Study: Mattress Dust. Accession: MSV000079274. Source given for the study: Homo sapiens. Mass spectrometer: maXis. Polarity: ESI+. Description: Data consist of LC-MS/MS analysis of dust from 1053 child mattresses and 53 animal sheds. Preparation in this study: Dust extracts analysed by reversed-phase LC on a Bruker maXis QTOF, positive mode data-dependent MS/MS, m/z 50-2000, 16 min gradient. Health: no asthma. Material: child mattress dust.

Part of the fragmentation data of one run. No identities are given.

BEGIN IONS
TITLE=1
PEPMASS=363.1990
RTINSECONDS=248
362.240 12
363.199 100
END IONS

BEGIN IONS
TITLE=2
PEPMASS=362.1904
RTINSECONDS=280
293.032 19
359.683 31
362.189 100
END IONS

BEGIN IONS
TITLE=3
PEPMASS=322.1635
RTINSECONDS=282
145.016 27
163.029 27
189.043 50
207.053 24
233.070 36
247.084 22
251.080 29
277.095 22
300.153 35
322.164 100
END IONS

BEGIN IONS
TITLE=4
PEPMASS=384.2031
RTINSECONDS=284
381.696 7
382.192 7
384.203 100
END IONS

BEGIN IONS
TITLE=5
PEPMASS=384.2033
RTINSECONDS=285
384.203 100
END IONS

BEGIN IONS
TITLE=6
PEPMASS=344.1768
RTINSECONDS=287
145.017 22
161.065 20
183.078 25
189.042 31
207.055 29
233.069 55
251.079 20
277.094 28
322.163 34
344.177 100
END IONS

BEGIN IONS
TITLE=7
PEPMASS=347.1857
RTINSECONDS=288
277.092 17
347.184 100
END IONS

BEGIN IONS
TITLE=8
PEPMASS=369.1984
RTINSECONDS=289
111.041 7
133.086 6
207.055 8
366.694 11
367.193 6
369.198 100
END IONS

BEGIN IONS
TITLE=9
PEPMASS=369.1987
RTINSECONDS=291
133.086 4
155.067 4
177.111 3
207.052 4
233.070 4
366.692 13
367.195 5
369.197 100
END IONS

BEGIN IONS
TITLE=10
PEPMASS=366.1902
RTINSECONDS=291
163.027 22
189.044 22
203.055 14
207.052 16
225.104 18
233.068 34
251.079 15
277.095 22
344.177 33
366.189 100
END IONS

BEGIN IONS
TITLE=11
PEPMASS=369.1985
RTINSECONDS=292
366.691 9
369.197 100
END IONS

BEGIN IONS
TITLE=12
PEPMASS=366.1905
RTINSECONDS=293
133.087 25
139.051 28
177.109 31
189.042 47
233.069 59
251.079 37
277.095 25
321.125 34
344.680 27
366.188 100
END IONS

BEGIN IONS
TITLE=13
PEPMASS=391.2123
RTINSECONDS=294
133.086 3
177.113 1
189.043 2
207.052 2
233.067 2
295.109 1
388.198 2
388.704 3
389.205 6
391.212 100
END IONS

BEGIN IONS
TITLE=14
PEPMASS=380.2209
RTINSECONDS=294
133.086 100
144.076 45
177.111 52
221.137 23
261.130 37
305.157 40
345.185 14
347.169 16
349.182 49
END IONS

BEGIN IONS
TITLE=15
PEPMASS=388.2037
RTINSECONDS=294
133.086 10
145.017 14
189.043 14
207.053 11
233.068 22
251.080 9
277.093 17
321.121 10
366.192 13
388.203 100
END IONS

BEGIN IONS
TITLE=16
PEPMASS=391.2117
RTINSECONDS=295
133.083 6
163.026 4
277.096 5
388.706 5
389.209 8
391.209 100
END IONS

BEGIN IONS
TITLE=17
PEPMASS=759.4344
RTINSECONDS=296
759.434 100
END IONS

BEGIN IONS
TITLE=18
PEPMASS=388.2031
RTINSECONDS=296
133.085 14
145.017 25
161.064 24
225.104 14
233.069 42
247.080 15
277.096 16
321.125 14
366.189 16
388.204 100
END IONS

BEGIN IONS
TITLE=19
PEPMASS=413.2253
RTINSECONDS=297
111.042 2
133.087 3
177.111 1
189.044 1
233.071 1
410.211 1
410.716 3
411.217 2
411.723 1
413.225 100
END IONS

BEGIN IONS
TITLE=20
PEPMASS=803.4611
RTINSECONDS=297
803.356 1
803.460 100
END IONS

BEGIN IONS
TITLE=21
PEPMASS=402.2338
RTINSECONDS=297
133.085 100
144.076 60
166.087 22
177.111 70
199.090 22
261.129 23
305.157 59
347.168 18
349.185 38
393.208 80
END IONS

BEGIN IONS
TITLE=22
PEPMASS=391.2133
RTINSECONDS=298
102.067 27
133.086 44
155.100 14
177.112 24
205.130 34
206.134 27
391.211 100
END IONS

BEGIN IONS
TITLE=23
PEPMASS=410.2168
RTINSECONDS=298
133.086 17
145.017 11
177.112 12
189.044 15
196.084 11
233.069 28
247.119 11
277.093 12
388.201 22
410.216 100
END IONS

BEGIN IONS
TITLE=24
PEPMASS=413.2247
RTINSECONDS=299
196.086 3
207.052 3
233.068 3
410.719 4
413.224 100
END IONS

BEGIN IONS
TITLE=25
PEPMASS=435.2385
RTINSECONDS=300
133.086 1
144.075 1
171.065 1
177.109 1
207.051 1
221.135 1
432.226 4
432.731 4
433.233 2
435.238 100
END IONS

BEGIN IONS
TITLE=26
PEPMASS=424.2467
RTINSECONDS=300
133.087 100
134.092 20
144.075 46
177.111 68
199.091 25
261.130 20
305.156 30
349.180 35
350.185 15
393.211 39
END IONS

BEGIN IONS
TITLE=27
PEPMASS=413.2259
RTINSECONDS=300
102.068 19
124.080 8
133.085 23
177.110 11
410.717 7
413.224 100
END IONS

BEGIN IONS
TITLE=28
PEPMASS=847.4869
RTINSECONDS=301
133.087 1
807.996 3
847.486 100
END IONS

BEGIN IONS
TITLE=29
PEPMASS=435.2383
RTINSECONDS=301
133.085 3
144.078 2
177.111 2
189.042 2
331.173 2
432.230 2
432.734 5
433.225 5
433.732 2
435.239 100
END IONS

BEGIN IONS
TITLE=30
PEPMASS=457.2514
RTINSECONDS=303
133.087 1
166.086 1
177.112 1
218.097 1
233.067 2
393.215 1
454.239 5
454.744 6
455.246 2
457.251 100
END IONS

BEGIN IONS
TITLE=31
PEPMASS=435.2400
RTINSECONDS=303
102.067 5
124.080 5
133.086 25
134.090 5
145.018 5
177.109 6
432.727 6
435.237 100
END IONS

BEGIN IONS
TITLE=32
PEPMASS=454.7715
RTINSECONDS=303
133.086 75
166.088 40
177.112 71
218.097 42
233.069 100
247.083 44
365.144 37
393.208 36
432.228 61
432.732 42
END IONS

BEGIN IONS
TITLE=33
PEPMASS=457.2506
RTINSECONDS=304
133.084 3
144.076 4
177.112 2
233.070 2
437.234 3
454.240 5
454.740 5
457.250 100
END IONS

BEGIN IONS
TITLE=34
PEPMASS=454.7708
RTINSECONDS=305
133.087 68
177.111 61
189.039 61
233.071 100
END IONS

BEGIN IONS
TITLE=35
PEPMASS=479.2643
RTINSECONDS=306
133.088 2
144.076 1
177.114 3
233.070 2
476.254 4
476.757 4
477.259 1
479.264 100
END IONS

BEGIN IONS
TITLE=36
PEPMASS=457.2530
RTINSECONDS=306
102.069 10
133.086 22
177.111 6
454.745 5
457.250 100
END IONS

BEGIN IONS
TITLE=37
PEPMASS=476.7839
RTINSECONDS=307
133.086 82
144.075 83
177.112 77
240.111 64
321.117 100
437.232 56
END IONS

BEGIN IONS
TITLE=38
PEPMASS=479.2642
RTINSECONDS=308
133.086 8
233.068 4
437.236 4
476.255 9
476.757 4
477.261 6
479.263 100
END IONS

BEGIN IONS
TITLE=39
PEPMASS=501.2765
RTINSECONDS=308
133.089 3
144.078 2
177.113 2
277.100 1
393.207 2
437.231 1
498.268 5
498.766 4
499.262 1
501.277 100
END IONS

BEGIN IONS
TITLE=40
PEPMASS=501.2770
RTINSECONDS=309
133.085 3
144.076 2
437.232 2
498.264 2
498.771 4
501.277 100
END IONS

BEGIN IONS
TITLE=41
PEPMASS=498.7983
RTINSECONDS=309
177.112 100
218.099 88
221.136 77
END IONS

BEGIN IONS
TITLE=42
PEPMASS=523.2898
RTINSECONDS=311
133.086 4
177.111 3
233.071 2
520.279 4
520.782 4
523.290 100
END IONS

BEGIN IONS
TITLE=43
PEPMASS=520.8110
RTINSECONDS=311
177.114 100
END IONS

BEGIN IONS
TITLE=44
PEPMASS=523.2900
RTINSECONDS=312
133.084 11
520.282 6
520.792 7
523.290 100
END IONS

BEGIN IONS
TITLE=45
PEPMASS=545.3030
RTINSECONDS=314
133.085 5
545.303 100
END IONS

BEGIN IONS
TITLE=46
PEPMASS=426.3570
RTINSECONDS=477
107.083 5
109.102 8
123.083 5
307.262 100
308.265 42
426.357 25
END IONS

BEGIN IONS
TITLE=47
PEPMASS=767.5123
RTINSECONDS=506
331.181 7
399.180 11
765.411 5
767.511 100
END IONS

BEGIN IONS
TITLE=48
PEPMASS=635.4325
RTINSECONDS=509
633.344 4
635.434 100
END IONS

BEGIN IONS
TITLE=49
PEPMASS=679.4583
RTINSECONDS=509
678.367 5
679.458 100
679.928 13
END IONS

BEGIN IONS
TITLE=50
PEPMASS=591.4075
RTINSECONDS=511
227.198 7
591.407 100
END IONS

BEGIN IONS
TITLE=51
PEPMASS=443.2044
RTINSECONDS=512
142.938 26
323.253 4
363.247 6
443.205 100
END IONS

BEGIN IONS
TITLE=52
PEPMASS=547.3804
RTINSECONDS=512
133.086 5
227.199 13
341.263 4
547.381 100
END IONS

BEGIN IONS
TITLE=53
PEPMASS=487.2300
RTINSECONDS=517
142.939 15
365.144 8
367.281 8
383.153 10
401.167 9
407.273 7
419.177 23
420.184 4
437.186 10
487.230 100
END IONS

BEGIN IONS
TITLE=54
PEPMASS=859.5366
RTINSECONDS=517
309.277 7
398.359 10
487.227 7
859.538 100
END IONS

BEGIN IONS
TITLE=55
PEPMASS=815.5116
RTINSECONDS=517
487.230 15
488.239 4
489.234 3
815.511 100
END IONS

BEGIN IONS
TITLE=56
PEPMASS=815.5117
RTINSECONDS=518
487.230 18
488.234 9
489.233 3
815.511 100
END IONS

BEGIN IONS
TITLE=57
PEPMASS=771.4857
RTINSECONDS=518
768.004 2
771.487 100
END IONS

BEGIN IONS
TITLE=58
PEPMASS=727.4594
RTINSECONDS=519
724.474 3
727.459 100
END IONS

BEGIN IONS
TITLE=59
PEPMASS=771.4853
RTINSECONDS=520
600.373 3
771.486 100
END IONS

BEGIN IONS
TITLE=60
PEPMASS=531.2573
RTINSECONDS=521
142.938 5
201.110 9
283.261 8
284.266 5
411.306 18
451.297 5
529.317 7
531.257 100
END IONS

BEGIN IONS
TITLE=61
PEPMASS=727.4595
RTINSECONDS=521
723.968 4
724.469 3
727.458 100
END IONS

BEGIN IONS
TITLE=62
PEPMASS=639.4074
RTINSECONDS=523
553.291 2
639.407 100
END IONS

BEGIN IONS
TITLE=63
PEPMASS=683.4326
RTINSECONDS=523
371.164 3
683.434 100
END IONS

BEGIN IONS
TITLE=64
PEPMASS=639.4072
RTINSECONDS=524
553.304 2
639.407 100
END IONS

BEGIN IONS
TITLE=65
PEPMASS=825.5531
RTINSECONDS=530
825.555 100
END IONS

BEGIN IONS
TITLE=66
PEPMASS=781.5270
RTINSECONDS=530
178.114 1
184.073 1
781.528 100
END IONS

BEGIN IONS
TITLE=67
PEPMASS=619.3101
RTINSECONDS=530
239.086 1
265.106 1
499.359 7
500.361 2
539.353 1
617.384 2
619.309 100
END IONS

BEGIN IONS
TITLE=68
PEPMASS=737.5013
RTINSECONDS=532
133.086 1
737.501 100
END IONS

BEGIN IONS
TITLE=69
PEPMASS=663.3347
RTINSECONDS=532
133.085 1
184.072 2
543.386 5
544.392 1
563.401 1
583.383 1
663.335 100
END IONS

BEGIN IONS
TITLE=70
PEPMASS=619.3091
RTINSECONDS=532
177.110 2
499.362 11
500.363 3
617.392 3
619.308 100
END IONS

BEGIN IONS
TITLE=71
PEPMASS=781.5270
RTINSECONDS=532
184.074 5
781.527 100
END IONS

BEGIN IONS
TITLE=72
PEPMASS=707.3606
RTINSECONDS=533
380.350 1
587.408 4
588.416 2
605.423 2
606.424 2
707.361 100
END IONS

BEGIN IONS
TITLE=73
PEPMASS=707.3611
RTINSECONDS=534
133.087 2
177.114 2
184.072 2
371.166 2
380.347 2
587.408 3
606.424 2
607.419 2
707.360 100
END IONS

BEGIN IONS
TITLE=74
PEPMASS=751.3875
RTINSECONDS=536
177.113 4
311.292 7
400.376 13
401.383 5
427.297 5
631.438 4
751.388 100
END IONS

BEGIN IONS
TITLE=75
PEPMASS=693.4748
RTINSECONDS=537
351.198 5
693.474 100
END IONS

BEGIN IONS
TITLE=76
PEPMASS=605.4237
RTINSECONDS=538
283.264 1
605.424 100
END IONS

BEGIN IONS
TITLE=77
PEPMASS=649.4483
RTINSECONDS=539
647.424 5
649.448 100
END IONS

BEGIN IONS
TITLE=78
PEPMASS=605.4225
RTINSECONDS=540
605.422 100
END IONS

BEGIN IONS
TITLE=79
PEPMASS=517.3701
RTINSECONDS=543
517.371 100
END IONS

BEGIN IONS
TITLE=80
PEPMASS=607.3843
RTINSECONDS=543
144.078 6
177.109 4
605.423 81
607.384 100
END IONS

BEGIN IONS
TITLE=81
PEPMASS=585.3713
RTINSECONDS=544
166.088 5
177.110 3
585.370 100
END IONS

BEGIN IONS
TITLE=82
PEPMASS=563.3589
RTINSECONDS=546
133.086 4
144.077 3
177.114 3
561.395 41
563.358 100
END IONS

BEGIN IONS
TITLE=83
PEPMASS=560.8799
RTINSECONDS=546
133.086 100
144.077 47
166.089 38
177.113 57
188.099 33
199.132 63
283.256 60
333.185 31
END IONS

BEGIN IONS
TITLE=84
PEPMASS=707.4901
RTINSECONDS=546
385.175 4
707.490 100
END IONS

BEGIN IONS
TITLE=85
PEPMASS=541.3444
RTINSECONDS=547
133.085 3
144.079 2
166.089 2
289.163 2
311.290 2
333.189 3
377.212 2
419.219 2
538.341 2
541.343 100
END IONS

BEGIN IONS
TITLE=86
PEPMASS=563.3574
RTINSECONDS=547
133.087 7
333.191 5
561.397 49
563.357 100
END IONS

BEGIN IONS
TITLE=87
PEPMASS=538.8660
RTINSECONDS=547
133.086 100
144.076 41
177.111 57
289.163 52
333.182 63
377.211 49
END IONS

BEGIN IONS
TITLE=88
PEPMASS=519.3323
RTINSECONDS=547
133.084 4
177.113 4
221.137 2
333.186 3
377.214 3
517.369 35
519.330 100
END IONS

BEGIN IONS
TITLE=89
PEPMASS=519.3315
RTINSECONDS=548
133.085 3
144.077 3
166.090 2
177.113 2
188.099 2
333.189 2
377.211 2
516.828 2
517.370 13
519.331 100
END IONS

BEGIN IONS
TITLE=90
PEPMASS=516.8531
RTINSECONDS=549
133.086 99
144.075 95
166.090 60
177.111 100
333.188 83
377.212 69
END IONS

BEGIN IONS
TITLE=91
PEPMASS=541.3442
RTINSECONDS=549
187.093 10
311.291 11
541.343 100
END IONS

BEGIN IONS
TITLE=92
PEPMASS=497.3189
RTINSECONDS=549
133.088 5
144.075 3
177.113 3
221.140 2
333.187 5
377.214 3
494.816 3
497.318 100
END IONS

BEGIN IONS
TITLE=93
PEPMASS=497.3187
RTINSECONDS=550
133.085 5
144.077 3
166.089 3
177.111 2
289.163 2
333.187 3
377.211 2
419.217 2
494.810 3
497.318 100
END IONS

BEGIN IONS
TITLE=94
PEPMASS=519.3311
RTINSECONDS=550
133.086 5
474.181 5
517.372 18
519.330 100
END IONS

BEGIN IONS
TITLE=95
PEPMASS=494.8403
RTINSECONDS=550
133.086 65
144.076 71
166.088 40
177.111 100
289.162 42
333.186 74
377.213 67
419.220 25
421.239 27
END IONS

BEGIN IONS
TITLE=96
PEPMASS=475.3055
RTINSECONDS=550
133.086 6
289.161 2
333.193 3
375.197 2
377.213 4
473.341 11
475.305 100
END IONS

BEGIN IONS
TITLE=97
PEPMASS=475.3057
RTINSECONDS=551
133.086 4
177.113 3
287.148 2
331.173 2
333.189 3
419.226 2
472.797 3
473.341 7
473.801 2
475.306 100
END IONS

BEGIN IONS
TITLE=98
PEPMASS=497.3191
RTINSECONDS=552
144.074 7
177.112 5
497.317 100
END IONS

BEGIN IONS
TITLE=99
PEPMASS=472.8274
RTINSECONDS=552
133.085 33
144.075 46
166.087 37
177.111 100
333.187 54
377.210 39
END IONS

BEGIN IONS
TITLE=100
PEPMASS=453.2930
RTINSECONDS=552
133.084 6
144.073 3
177.111 5
333.189 4
385.177 3
453.292 100
END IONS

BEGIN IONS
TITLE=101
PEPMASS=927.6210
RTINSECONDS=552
924.009 3
927.623 100
END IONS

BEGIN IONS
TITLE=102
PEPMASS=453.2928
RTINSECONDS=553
133.086 5
177.110 6
333.188 4
437.238 5
450.282 4
453.292 100
END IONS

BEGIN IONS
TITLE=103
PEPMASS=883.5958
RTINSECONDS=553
883.595 100
END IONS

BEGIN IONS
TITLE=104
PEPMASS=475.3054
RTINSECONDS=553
177.114 8
311.290 7
473.341 17
475.305 100
END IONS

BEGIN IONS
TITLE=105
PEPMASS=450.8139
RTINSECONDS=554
133.087 100
221.134 47
375.201 53
END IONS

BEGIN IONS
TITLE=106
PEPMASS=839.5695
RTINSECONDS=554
133.087 1
839.570 100
END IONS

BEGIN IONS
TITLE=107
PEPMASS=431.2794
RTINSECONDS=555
133.085 8
311.292 13
312.299 6
333.192 6
339.327 6
428.775 10
429.317 12
431.279 100
END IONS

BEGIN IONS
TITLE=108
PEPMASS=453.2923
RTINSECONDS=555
144.077 10
385.179 9
453.293 100
END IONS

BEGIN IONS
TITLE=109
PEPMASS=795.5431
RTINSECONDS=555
795.544 100
END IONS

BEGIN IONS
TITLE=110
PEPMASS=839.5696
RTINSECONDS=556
133.085 1
839.570 100
END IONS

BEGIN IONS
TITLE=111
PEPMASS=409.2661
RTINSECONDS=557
409.264 100
409.764 42
END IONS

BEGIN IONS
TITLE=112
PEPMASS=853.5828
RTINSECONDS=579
177.115 3
853.584 100
END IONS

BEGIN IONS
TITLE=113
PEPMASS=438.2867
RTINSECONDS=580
438.287 100
END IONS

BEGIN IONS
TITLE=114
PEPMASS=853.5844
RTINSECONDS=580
853.586 100
END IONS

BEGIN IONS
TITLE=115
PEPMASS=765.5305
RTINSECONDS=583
427.208 2
765.532 100
END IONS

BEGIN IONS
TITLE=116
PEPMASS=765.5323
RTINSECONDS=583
765.532 100
END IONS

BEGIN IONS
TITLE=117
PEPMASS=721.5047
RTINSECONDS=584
283.261 4
721.506 100
END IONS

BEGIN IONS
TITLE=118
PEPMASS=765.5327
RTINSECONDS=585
311.292 2
765.533 100
END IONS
